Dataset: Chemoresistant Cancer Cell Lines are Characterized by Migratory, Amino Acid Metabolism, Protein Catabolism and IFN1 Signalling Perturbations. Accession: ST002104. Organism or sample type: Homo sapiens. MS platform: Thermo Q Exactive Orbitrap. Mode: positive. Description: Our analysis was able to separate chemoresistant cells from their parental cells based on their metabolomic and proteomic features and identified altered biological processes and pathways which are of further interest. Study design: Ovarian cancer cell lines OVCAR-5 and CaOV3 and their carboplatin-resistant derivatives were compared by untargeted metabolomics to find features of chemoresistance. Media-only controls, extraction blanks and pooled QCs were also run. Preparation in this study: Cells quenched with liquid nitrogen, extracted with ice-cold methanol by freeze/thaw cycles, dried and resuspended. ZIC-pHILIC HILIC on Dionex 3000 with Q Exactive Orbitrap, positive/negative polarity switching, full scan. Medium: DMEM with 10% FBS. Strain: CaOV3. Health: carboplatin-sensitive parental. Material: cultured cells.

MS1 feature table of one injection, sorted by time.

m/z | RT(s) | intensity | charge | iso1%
102.091 | 473 | 2.1e6 | - | -
170.110 | 474 | 3.8e6 | - | -
144.102 | 474 | 1.8e6 | - | -
258.074 | 476 | 1.2e6 | - | -
224.059 | 477 | 1.2e6 | - | -
483.212 | 478 | 1.6e6 | - | -
242.112 | 478 | 1.1e6 | - | -
102.055 | 479 | 5.9e6 | - | -
113.071 | 479 | 5.7e6 | - | -
232.068 | 479 | 2.2e6 | - | -
154.061 | 479 | 1.8e6 | - | -
398.180 | 479 | 1.5e6 | - | -
730.537 | 479 | 1.2e6 | - | -
186.076 | 479 | 1.1e6 | - | -
705.225 | 479 | 1.0e6 | - | -
190.108 | 480 | 2.4e6 | - | -
454.164 | 480 | 1.7e6 | - | -
503.195 | 480 | 1.0e6 | - | -
144.963 | 481 | 1.2e6 | - | -
144.994 | 482 | 1.9e6 | - | -
220.159 | 482 | 1.3e6 | - | -
482.215 | 482 | 5.3e6 | - | -
283.104 | 483 | 6.4e6 | - | -
232.193 | 483 | 1.8e6 | - | -
687.214 | 483 | 1.3e6 | - | -
274.139 | 483 | 1.1e6 | - | -
732.553 | 484 | 5.0e6 | 1 | 51
151.062 | 484 | 4.5e6 | - | -
312.130 | 484 | 4.1e6 | - | -
323.851 | 484 | 2.4e6 | - | -
104.071 | 484 | 1.3e6 | - | -
114.091 | 484 | 1.2e6 | - | -
810.599 | 484 | 1.1e6 | - | -
786.600 | 485 | 5.9e6 | - | -
145.003 | 485 | 1.7e6 | - | -
188.092 | 485 | 1.5e6 | - | -
98.024 | 485 | 1.3e6 | - | -
206.102 | 485 | 1.2e6 | - | -
374.237 | 485 | 9.6e5 | - | -
761.587 | 486 | 6.4e6 | 1 | 27
